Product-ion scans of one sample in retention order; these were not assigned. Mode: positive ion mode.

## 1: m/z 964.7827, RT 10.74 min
│ mz │ intensity │
│ 317.2086 │ 22 │
│ 335.2176 │ 36 │
│ 487.3765 │ 25 │
│ 517.3602 │ 15 │
│ 575.3927 │ 15 │
│ 655.4913 │ 27 │
│ 669.4709 │ 15 │
│ 685.4631 │ 19 │
│ 697.4996 │ 16 │
│ 709.4953 │ 18 │
│ 710.5073 │ 20 │
│ 725.4995 │ 30 │
│ 727.5091 │ 42 │
│ 739.5155 │ 15 │
│ 749.5369 │ 18 │
│ 750.5349 │ 28 │
│ 751.5430 │ 14 │
│ 766.6078 │ 29 │
│ 767.5410 │ 31 │
│ 791.5414 │ 34 │
│ 837.5945 │ 14 │
│ 839.5955 │ 27 │
│ 861.6202 │ 46 │
│ 862.6166 │ 19 │
│ 879.6328 │ 100 │
│ 880.6324 │ 45 │
│ 949.7123 │ 28 │
│ 950.7203 │ 20 │

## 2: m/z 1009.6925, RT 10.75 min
│ mz │ intensity │
│ 217.0778 │ 19 │
│ 227.1031 │ 14 │
│ 228.1062 │ 20 │
│ 229.1142 │ 13 │
│ 257.1108 │ 17 │
│ 301.2122 │ 33 │
│ 302.2187 │ 11 │
│ 317.2054 │ 16 │
│ 323.1858 │ 11 │
│ 335.2197 │ 13 │
│ 339.1917 │ 100 │
│ 340.1966 │ 10 │
│ 341.2076 │ 26 │
│ 357.2016 │ 30 │
│ 373.2343 │ 10 │
│ 375.2486 │ 29 │
│ 391.2465 │ 20 │
│ 413.2193 │ 16 │
│ 448.3390 │ 10 │
│ 505.3628 │ 13 │
│ 545.3513 │ 13 │
│ 589.4112 │ 14 │
│ 629.4780 │ 17 │
│ 669.4551 │ 12 │
│ 670.4727 │ 16 │
│ 701.4826 │ 12 │
│ 854.6053 │ 14 │
│ 941.7095 │ 11 │

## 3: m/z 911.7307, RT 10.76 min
│ mz │ intensity │
│ 181.0464 │ 15 │
│ 277.2091 │ 9 │
│ 319.2197 │ 14 │
│ 337.2345 │ 19 │
│ 449.2936 │ 21 │
│ 461.3557 │ 22 │
│ 473.2843 │ 9 │
│ 485.3579 │ 14 │
│ 487.3771 │ 10 │
│ 525.3552 │ 9 │
│ 545.3790 │ 10 │
│ 597.4763 │ 11 │
│ 598.4920 │ 11 │
│ 656.4918 │ 18 │
│ 658.5146 │ 12 │
│ 683.5024 │ 13 │
│ 740.5986 │ 17 │
│ 741.5887 │ 24 │
│ 757.5878 │ 15 │
│ 769.5970 │ 13 │
│ 780.5929 │ 10 │
│ 781.5909 │ 100 │
│ 782.6032 │ 34 │
│ 783.5967 │ 14 │
│ 824.6315 │ 13 │
│ 893.7189 │ 25 │
│ 894.7148 │ 21 │
│ 911.7247 │ 50 │

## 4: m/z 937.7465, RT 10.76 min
│ mz │ intensity │
│ 181.0461 │ 29 │
│ 253.0670 │ 39 │
│ 317.2093 │ 29 │
│ 335.2202 │ 50 │
│ 377.2638 │ 48 │
│ 391.2799 │ 31 │
│ 447.3428 │ 42 │
│ 449.2812 │ 29 │
│ 461.3563 │ 45 │
│ 501.3893 │ 30 │
│ 589.4068 │ 89 │
│ 603.4252 │ 30 │
│ 629.4705 │ 40 │
│ 645.4670 │ 36 │
│ 671.4883 │ 32 │
│ 682.5107 │ 46 │
│ 683.5120 │ 41 │
│ 700.5285 │ 37 │
│ 701.4962 │ 55 │
│ 724.5207 │ 28 │
│ 725.5044 │ 47 │
│ 741.5254 │ 34 │
│ 811.6064 │ 30 │
│ 813.5889 │ 40 │
│ 835.6062 │ 33 │
│ 853.6147 │ 100 │
│ 854.6179 │ 34 │
│ 937.7410 │ 43 │

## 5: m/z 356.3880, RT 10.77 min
│ mz │ intensity │
│ 228.2701 │ 6 │
│ 244.2597 │ 10 │
│ 254.2799 │ 5 │
│ 272.2924 │ 4 │
│ 282.3197 │ 7 │
│ 338.3682 │ 5 │
│ 354.3656 │ 6 │
│ 354.4090 │ 100 │
│ 356.3852 │ 18 │

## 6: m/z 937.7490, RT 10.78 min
│ mz │ intensity │
│ 335.2183 │ 21 │
│ 377.2608 │ 13 │
│ 449.2867 │ 10 │
│ 461.3627 │ 16 │
│ 501.3567 │ 20 │
│ 533.3782 │ 11 │
│ 589.4071 │ 14 │
│ 629.4769 │ 21 │
│ 645.4647 │ 11 │
│ 661.4634 │ 17 │
│ 671.4819 │ 11 │
│ 673.4676 │ 12 │
│ 683.5101 │ 11 │
│ 701.4959 │ 19 │
│ 713.4919 │ 19 │
│ 725.4960 │ 100 │
│ 726.5013 │ 17 │
│ 741.4850 │ 15 │
│ 795.5762 │ 38 │
│ 796.5803 │ 10 │
│ 807.6108 │ 11 │
│ 813.5833 │ 62 │
│ 814.5882 │ 15 │
│ 835.6064 │ 14 │
│ 853.6146 │ 58 │
│ 854.6260 │ 13 │
│ 923.6991 │ 11 │
│ 937.7481 │ 18 │

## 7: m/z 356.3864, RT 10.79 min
│ mz │ intensity │
│ 244.2703 │ 6 │
│ 256.2939 │ 5 │
│ 268.3055 │ 6 │
│ 310.3486 │ 8 │
│ 311.2863 │ 5 │
│ 338.3185 │ 4 │
│ 338.3803 │ 5 │
│ 339.3776 │ 6 │
│ 354.3009 │ 5 │
│ 354.3581 │ 8 │
│ 354.4079 │ 100 │
│ 356.3888 │ 26 │

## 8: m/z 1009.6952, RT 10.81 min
│ mz │ intensity │
│ 217.0790 │ 42 │
│ 229.0808 │ 100 │
│ 230.0874 │ 15 │
│ 257.1111 │ 12 │
│ 269.1141 │ 15 │
│ 301.2068 │ 66 │
│ 302.2130 │ 15 │
│ 335.2165 │ 13 │
│ 339.1916 │ 82 │
│ 340.1917 │ 17 │
│ 341.2055 │ 26 │
│ 357.2050 │ 22 │
│ 375.2480 │ 41 │
│ 391.2447 │ 53 │
│ 542.3516 │ 17 │
│ 629.4739 │ 26 │
│ 661.4716 │ 34 │
│ 669.4642 │ 25 │
│ 670.4747 │ 24 │
│ 725.4945 │ 33 │
│ 726.4975 │ 23 │
│ 727.5000 │ 14 │
│ 741.5026 │ 14 │
│ 795.5779 │ 29 │
│ 813.5899 │ 35 │
│ 814.5927 │ 23 │
│ 853.6214 │ 20 │
│ 941.7117 │ 31 │

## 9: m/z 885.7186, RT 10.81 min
│ mz │ intensity │
│ 149.1308 │ 19 │
│ 181.0438 │ 22 │
│ 240.2417 │ 20 │
│ 247.1259 │ 23 │
│ 318.2141 │ 20 │
│ 335.2177 │ 53 │
│ 377.2611 │ 28 │
│ 436.2904 │ 21 │
│ 445.3261 │ 20 │
│ 449.2910 │ 49 │
│ 461.3590 │ 85 │
│ 462.3765 │ 18 │
│ 489.3474 │ 22 │
│ 505.3396 │ 22 │
│ 531.3595 │ 19 │
│ 573.4721 │ 43 │
│ 575.2575 │ 24 │
│ 645.5137 │ 29 │
│ 745.6003 │ 20 │
│ 746.5996 │ 20 │
│ 757.6102 │ 23 │
│ 797.6304 │ 100 │
│ 798.6371 │ 90 │
│ 799.6406 │ 18 │
│ 867.7042 │ 63 │
│ 868.7202 │ 52 │
│ 869.7263 │ 23 │
│ 885.7150 │ 90 │

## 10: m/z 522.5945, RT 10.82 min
│ mz │ intensity │
│ 156.1782 │ 11 │
│ 194.0060 │ 4 │
│ 219.1052 │ 4 │
│ 244.2652 │ 4 │
│ 268.3092 │ 8 │
│ 270.2864 │ 5 │
│ 282.3117 │ 8 │
│ 284.3323 │ 4 │
│ 286.3115 │ 4 │
│ 296.3288 │ 3 │
│ 328.3517 │ 6 │
│ 329.3649 │ 4 │
│ 338.3797 │ 3 │
│ 357.3975 │ 4 │
│ 413.4013 │ 3 │
│ 520.5532 │ 6 │
│ 522.5940 │ 100 │

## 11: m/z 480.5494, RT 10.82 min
│ mz │ intensity │
│ 154.1207 │ 4 │
│ 161.0058 │ 3 │
│ 286.0837 │ 5 │
│ 317.1711 │ 4 │
│ 352.1624 │ 5 │
│ 480.5494 │ 100 │

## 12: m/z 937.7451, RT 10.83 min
│ mz │ intensity │
│ 335.2158 │ 10 │
│ 461.3553 │ 9 │
│ 501.3535 │ 25 │
│ 517.3783 │ 9 │
│ 557.3470 │ 8 │
│ 560.3659 │ 9 │
│ 573.3761 │ 19 │
│ 629.4696 │ 15 │
│ 643.4507 │ 15 │
│ 645.4644 │ 23 │
│ 661.4616 │ 48 │
│ 662.4697 │ 9 │
│ 673.4654 │ 23 │
│ 683.4868 │ 21 │
│ 684.4868 │ 27 │
│ 701.4963 │ 90 │
│ 702.5005 │ 14 │
│ 713.4957 │ 10 │
│ 725.4968 │ 63 │
│ 726.5014 │ 15 │
│ 741.4974 │ 9 │
│ 795.5746 │ 48 │
│ 796.5730 │ 11 │
│ 807.6075 │ 10 │
│ 813.5859 │ 100 │
│ 814.5876 │ 17 │
│ 853.6170 │ 30 │
│ 937.7476 │ 18 │

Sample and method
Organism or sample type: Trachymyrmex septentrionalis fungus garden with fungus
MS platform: maXis
Study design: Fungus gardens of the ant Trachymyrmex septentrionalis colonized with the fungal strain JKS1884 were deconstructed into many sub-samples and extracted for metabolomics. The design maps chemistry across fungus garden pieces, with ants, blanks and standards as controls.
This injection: extract: dichloromethane-methanol 2:1; method: C18 reverse phase, ESI positive, maXis Q-TOF; material: fungus garden; strain: JKS1884
Project: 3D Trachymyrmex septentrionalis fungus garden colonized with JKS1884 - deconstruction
